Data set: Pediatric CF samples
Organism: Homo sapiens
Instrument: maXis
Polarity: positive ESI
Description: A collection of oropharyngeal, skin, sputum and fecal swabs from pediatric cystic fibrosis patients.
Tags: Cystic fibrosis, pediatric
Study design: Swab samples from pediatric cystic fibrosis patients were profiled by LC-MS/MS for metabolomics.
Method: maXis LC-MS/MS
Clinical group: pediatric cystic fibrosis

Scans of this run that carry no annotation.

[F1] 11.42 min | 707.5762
707.576:100 705.569:2 705.471:5 704.513:4 454.287:2 366.136:19 365.134:53 337.108:2 312.295:3 311.297:9 310.277:7 309.277:7 283.265:2 243.095:3 229.162:3 228.202:8 227.199:43

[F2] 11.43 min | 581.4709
581.470:100 579.523:4 579.468:8 579.420:5 578.478:12 574.716:4 563.489:4 523.395:4 366.149:5 365.141:5 337.095:4 323.177:5 299.155:13 297.211:5 297.133:4 281.242:4 278.243:3 271.126:9 270.228:4 257.145:7 240.141:4 227.198:7 219.172:6 200.007:5 192.183:5 189.160:4 183.104:6 171.119:4 159.117:7 152.084:8 147.111:5 137.098:9 133.099:5 132.906:4 118.973:5 111.082:9

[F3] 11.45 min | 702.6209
365.134:11 311.290:12 310.283:25 309.276:100

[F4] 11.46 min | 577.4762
577.477:100 575.465:40 517.395:5 443.343:5 419.279:4 406.266:4 390.304:4 389.331:5 365.131:6 339.104:4 337.107:17 325.216:5 322.238:6 321.239:13 319.219:18 319.184:5 299.266:7 289.182:6 261.103:12 229.210:10 228.205:37 227.199:54 217.163:5 195.120:5 184.118:5 183.100:23 169.081:4 151.110:4 135.116:4 131.075:4 119.083:4 113.131:4 107.047:4 101.062:5 95.091:4 89.057:4

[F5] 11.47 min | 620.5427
618.478:5 320.192:7 319.183:6 311.196:4 307.184:12 228.203:16 227.199:100

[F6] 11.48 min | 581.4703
581.475:100 579.443:10 547.501:3 517.027:3 511.369:3 445.343:3 379.240:3 328.227:3 325.216:4 323.265:6 317.241:3 317.216:3 311.197:4 299.234:3 299.159:13 283.278:3 283.154:2 271.120:3 267.152:4 262.258:3 229.196:3 227.983:4 227.200:3 215.106:4 213.131:4 213.072:2 209.131:3 203.070:3 197.112:3 185.156:3 179.138:3 169.122:3 135.118:3 129.053:3 119.046:3 97.100:6

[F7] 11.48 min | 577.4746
577.476:37 575.457:22 575.354:6 574.395:6 443.343:10 337.143:4 337.103:21 321.235:7 320.226:9 319.219:11 291.185:9 255.225:5 243.175:5 229.205:6 228.201:25 227.198:100 227.164:4 199.146:4 195.100:4 183.101:10 173.130:4 165.093:4 137.093:7 133.098:4 81.058:8

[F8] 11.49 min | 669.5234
669.525:100 667.555:6 667.497:9 666.566:12 665.545:3 648.449:3 647.934:3 647.451:2 601.438:3 599.458:4 558.384:3 499.380:3 478.369:3 458.305:3 436.274:3 413.310:2 411.251:4 409.761:3 403.241:4 389.220:6 387.249:6 387.206:3 369.218:3 366.140:8 365.132:17 360.215:2 339.222:3 327.185:3 326.203:3 325.198:10 229.201:3 227.200:2 177.089:5 175.128:3 135.067:2 111.087:3

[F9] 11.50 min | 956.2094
956.206:100 954.693:23 953.731:30 953.668:23 849.631:17 795.545:26 737.508:28 561.339:17 523.379:16 505.335:29 483.350:16 465.332:16 447.307:30 415.814:23 367.269:21 366.286:18 357.772:20 349.262:17 331.225:23 309.225:22 302.706:21 291.217:31 273.184:34 270.703:23 244.166:32 234.151:18 233.168:59 206.145:21 185.115:19 175.131:79 160.138:20 159.144:20 157.122:56 117.089:50 115.075:22 101.097:23

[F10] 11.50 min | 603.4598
603.452:27 601.489:20 601.446:21 600.470:6 512.416:5 484.088:5 467.824:4 400.319:7 365.130:19 347.212:6 343.218:5 331.224:6 321.233:9 320.192:17 319.265:5 319.190:100 318.172:15 305.216:5 303.177:4 289.140:6 284.885:6 264.111:4 262.150:6 227.176:6 156.147:4 139.112:5 104.006:4 85.098:5

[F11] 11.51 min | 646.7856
644.482:22 643.479:21 622.420:25 621.417:32 564.375:14 563.376:47 561.371:16 525.850:13 506.333:27 505.330:52 503.310:17 496.326:27 467.299:15 448.298:30 447.288:60 446.280:13 445.279:27 438.284:16 429.280:20 409.262:20 390.246:21 389.253:40 387.237:24 371.235:17 349.256:14 337.102:100 331.205:20 291.212:17 273.186:15 267.178:14 244.167:17 233.173:60 186.123:17 175.132:67 117.091:43 115.075:13

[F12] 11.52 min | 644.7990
642.548:15 641.551:26 621.419:44 619.397:21 564.383:18 563.374:66 561.359:20 506.352:13 505.336:50 503.320:27 467.303:21 447.288:52 438.286:26 409.260:30 389.249:48 388.238:19 387.231:34 380.242:26 371.238:13 359.221:17 337.113:15 331.207:23 313.197:26 302.205:22 292.216:16 291.213:26 273.193:15 233.173:81 186.123:46 185.113:14 175.133:100 166.127:13 157.120:31 117.091:91 115.073:15 99.081:13

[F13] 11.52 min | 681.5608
681.561:57 679.546:6 367.143:5 366.137:20 365.134:100 338.109:11 337.104:37

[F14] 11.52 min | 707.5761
707.576:100 705.524:5 367.142:6 366.138:22 365.134:85 312.300:5 311.294:14 310.278:4 309.275:5 243.092:4 227.198:23

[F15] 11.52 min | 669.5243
669.524:100 667.542:12 667.495:9 666.566:10 665.562:3 649.117:6 648.752:4 647.433:4 621.422:3 607.483:3 601.463:4 599.453:5 574.342:3 503.319:3 474.295:5 411.249:5 389.221:7 387.247:6 385.237:9 383.214:8 367.365:4 366.142:5 365.131:30 328.201:4 325.276:4 325.191:6 311.288:4 302.155:4 244.059:3 229.206:4 227.198:9 222.127:4 217.080:4 173.129:5 111.080:4 95.088:3

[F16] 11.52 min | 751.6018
751.603:100 749.956:5 749.588:11 748.560:10 747.621:6 694.515:6 603.406:5 553.388:6 475.786:5 472.369:5 471.337:5 469.244:5 452.284:10 440.292:6 420.345:6 385.245:7 336.222:7 311.285:7 310.283:22 309.281:5 277.248:8 274.874:5 233.022:6 227.196:29 216.919:5 206.145:6 197.130:5 195.097:9 175.166:5 155.104:6 139.073:6 135.078:5 127.110:6 93.068:5 87.073:5 85.104:5

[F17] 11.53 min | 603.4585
603.459:33 601.472:17 400.253:5 365.130:20 347.230:4 343.218:9 320.190:31 319.186:100 318.168:9 317.168:16 297.277:5 281.245:4 275.168:4 261.107:9 229.163:5 228.214:4 227.196:4 147.014:5 125.095:4 105.068:5

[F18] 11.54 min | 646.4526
644.496:25 643.484:27 622.426:17 621.420:50 564.379:13 563.371:67 561.355:18 554.367:13 505.331:59 503.314:13 496.324:17 467.808:15 448.297:15 447.288:100 438.285:24 429.281:15 409.767:20 409.265:28 389.249:65 380.240:17 371.235:15 337.104:41 331.205:33 313.198:20 291.209:21 273.182:15 255.154:13 244.166:32 233.173:73 215.159:18 215.145:16 186.121:39 175.132:93 157.102:19 117.090:45 115.075:36

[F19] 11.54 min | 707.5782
707.577:95 366.137:18 365.134:100 312.299:4 311.292:15 310.284:5 309.275:4 227.200:13

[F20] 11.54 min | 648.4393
648.440:23 622.417:5 621.413:8 563.377:6 561.359:5 505.334:9 467.305:5 447.291:9 438.283:5 409.267:5 389.252:9 380.243:8 338.106:15 337.103:100 233.175:7 175.133:7 157.120:5 117.089:7

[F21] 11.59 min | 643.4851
643.487:29 641.531:14 641.487:24 622.423:14 621.421:35 564.376:18 563.377:62 506.335:23 505.338:55 503.313:19 496.331:16 467.304:14 447.293:100 438.280:14 425.314:22 409.268:19 389.248:59 387.235:22 380.743:21 380.248:14 349.260:17 342.221:16 331.209:23 302.210:14 291.217:32 273.185:16 251.184:14 244.165:20 233.176:66 215.146:18 195.148:24 186.125:21 176.136:13 175.133:65 157.122:40 117.091:76

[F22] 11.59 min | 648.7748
648.777:21 621.413:10 563.375:8 505.338:15 496.332:6 467.304:5 448.297:5 447.291:13 438.286:9 409.266:5 389.250:11 338.107:13 337.104:100 233.172:8 215.145:5 186.124:5 175.132:8 117.091:6

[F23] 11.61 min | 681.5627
681.562:74 679.551:8 366.136:20 365.135:100 339.111:5 338.105:11 337.103:39 284.262:5 283.264:5

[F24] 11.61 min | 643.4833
643.483:25 641.479:16 622.421:18 621.417:75 564.370:17 563.374:53 506.341:18 505.334:51 496.332:14 483.344:15 467.303:20 448.295:21 447.290:70 438.789:18 438.287:16 409.267:22 389.249:61 351.220:13 331.212:24 313.196:16 309.224:18 291.216:20 273.186:22 244.165:16 233.173:100 215.155:18 206.141:13 186.123:32 175.131:63 166.127:14 157.117:25 137.105:18 117.090:56 115.075:24 108.086:20 99.079:22

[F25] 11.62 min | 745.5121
745.508:100 743.568:50 737.508:99 680.463:37 679.462:68 677.592:32 676.576:64 641.435:32 621.417:59 563.373:45 554.375:25 525.360:25 505.332:41 496.325:26 467.310:61 448.300:27 447.296:64 438.282:48 429.282:31 409.267:44 389.251:69 387.236:32 311.302:29 310.277:31 309.278:62 302.203:31 273.179:31 247.826:35 233.173:52 215.165:26 215.140:53 209.133:27 186.122:31 175.130:58 157.124:65 117.091:59

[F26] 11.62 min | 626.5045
626.509:100 624.515:14 624.472:9 623.551:17 623.519:12 560.494:12 558.478:18 471.383:6 467.373:6 369.234:14 353.285:8 345.206:9 344.223:11 343.281:10 343.222:19 341.201:12 327.200:7 325.197:8 323.262:8 318.175:26 317.171:56 309.132:10 256.225:7 233.170:9 233.071:12 223.060:9 217.162:8 213.112:9 195.099:18 193.198:9 183.115:16 177.108:8 176.152:10 175.107:9 157.125:10 113.065:10

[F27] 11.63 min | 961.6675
961.665:85 960.158:8 959.689:36 959.190:54 958.686:100 958.187:50 950.683:7 853.579:8 796.555:10 795.544:9 737.496:20 680.464:8 679.456:17 621.415:13 563.380:12 506.342:6 447.813:6 447.295:9 418.291:7 389.248:11 360.251:11 331.226:12 302.707:9 302.206:16 274.188:8 273.186:23 244.163:29 235.160:7 233.173:18 215.143:26 206.137:11 186.122:21 175.132:13 157.123:9 117.091:21 115.074:9

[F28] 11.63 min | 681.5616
681.561:63 366.136:23 365.135:100 338.105:8 337.104:40 284.264:5

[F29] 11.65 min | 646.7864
622.421:28 621.419:86 564.379:19 563.376:80 545.365:15 506.334:25 505.332:64 496.326:20 487.326:17 467.814:16 467.304:35 448.296:22 447.290:100 438.784:19 438.287:38 429.279:16 409.765:18 409.264:29 390.254:14 389.250:81 380.247:25 371.238:16 337.103:67 331.214:19 313.195:30 302.205:16 291.217:28 273.187:27 244.165:36 233.172:72 215.144:19 186.123:65 175.132:76 157.121:45 117.090:92 115.075:29

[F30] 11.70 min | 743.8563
741.583:27 740.611:13 738.511:13 737.500:62 735.486:13 679.458:32 621.414:20 564.379:15 563.373:21 505.333:47 496.833:17 496.329:15 447.294:41 445.284:12 438.293:22 427.799:12 407.289:15 389.249:33 349.251:13 309.273:35 302.208:14 292.217:13 291.216:29 273.181:17 251.181:14 244.165:19 234.178:12 233.174:100 215.147:16 214.134:13 175.134:63 159.137:25 157.121:42 137.110:13 117.091:59 115.077:26

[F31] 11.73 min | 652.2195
649.454:8 649.108:7 648.773:17 648.438:7 338.108:26 337.103:100

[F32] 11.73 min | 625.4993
625.495:100 623.519:14 623.469:21 622.548:7 513.401:6 471.373:9 412.355:7 406.158:8 367.271:7 367.225:5 350.274:5 347.238:5 345.233:5 345.203:9 338.118:6 329.195:6 325.201:20 317.165:14 296.190:6 295.190:12 283.169:11 279.230:7 228.203:7 227.201:8 211.097:8 195.103:11 183.100:13 168.110:6 167.106:9 153.089:6 151.112:9 135.115:7 127.078:6 101.059:7 99.046:6 82.946:6

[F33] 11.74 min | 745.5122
745.512:49 743.580:34 737.503:25 679.465:46 676.589:26 621.423:34 612.400:17 563.371:24 554.865:15 554.383:16 553.366:19 525.344:15 505.334:32 496.334:17 467.308:23 447.291:28 445.275:14 438.780:32 409.266:41 389.249:50 380.246:17 363.914:27 338.111:27 337.103:100 331.235:16 325.224:16 313.199:20 310.289:25 309.274:23 234.174:14 233.174:38 215.167:19 175.132:19 157.124:35 117.093:57 115.074:21

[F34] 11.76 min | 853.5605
851.687:9 850.699:8 850.637:6 537.426:9 512.413:8 511.408:25 447.285:7 366.136:30 365.135:100 227.137:7 226.951:4 185.080:5 175.129:7

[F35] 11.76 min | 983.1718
983.166:93 981.182:33 980.676:39 980.194:100 979.689:70 972.721:11 913.636:11 839.575:10 693.010:11 600.453:10 598.388:18 587.363:10 559.428:11 558.413:20 557.418:38 540.391:11 519.255:12 514.403:30 513.401:30 502.883:12 488.321:12 465.345:11 464.344:13 463.847:10 441.282:14 324.691:19 320.157:10 301.176:12 289.130:11 279.231:15 273.198:16 250.117:12 243.099:10 227.955:15 133.081:10 99.075:16

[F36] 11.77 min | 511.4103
511.411:50 509.435:5 385.319:4 245.146:5 228.143:25 227.187:4 227.139:100 121.099:9 117.093:6

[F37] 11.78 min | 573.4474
573.447:51 515.400:5 507.362:4 443.351:5 413.389:6 366.141:4 365.133:13 338.100:10 337.103:44 292.195:7 291.192:29 284.264:7 283.256:6 271.261:7 264.165:6 263.175:6 262.044:6 261.139:15 261.108:12 259.147:4 259.126:4 251.126:7 239.163:9 234.117:16 233.113:40 233.087:6 233.018:4 228.204:7 227.199:100 218.121:5 181.048:4 157.118:4 113.131:5

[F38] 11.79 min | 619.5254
619.523:100 617.483:5 617.420:3 577.439:2 575.431:2 560.518:4 411.397:3 337.172:2 333.195:3 319.192:3 312.291:3 311.288:12 310.280:2 307.200:3 305.334:2 305.173:24 303.195:2 283.241:2 265.145:3 239.081:2 231.204:3 231.164:3 229.206:2 228.210:5 227.201:17 225.152:2 223.199:3 217.159:2 217.117:2 214.132:2 211.088:2 207.137:3 183.105:3 149.134:2 125.104:3 99.046:3

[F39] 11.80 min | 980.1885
980.191:100 978.644:22 976.722:16 976.507:10 972.681:9 971.369:10 945.674:11 856.623:12 708.606:11 689.300:10 634.500:17 617.907:11 609.295:10 558.436:13 557.420:32 553.416:10 514.391:25 513.387:22 475.291:9 467.298:11 466.322:16 391.295:12 382.204:10 322.218:11 309.284:10 294.201:9 265.177:10 264.176:11 258.148:11 255.060:11 245.105:20 241.217:10 233.173:38 229.161:11 208.115:12 117.085:14

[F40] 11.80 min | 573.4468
573.446:43 535.494:5 367.150:4 365.134:17 337.105:34 319.217:4 301.205:5 291.190:9 289.163:4 287.162:4 284.270:5 263.162:5 261.147:18 261.110:20 255.234:10 249.141:4 234.127:5 233.115:52 228.205:8 227.200:100 227.167:5 215.072:6 169.990:6 139.136:5 111.080:5 97.067:5
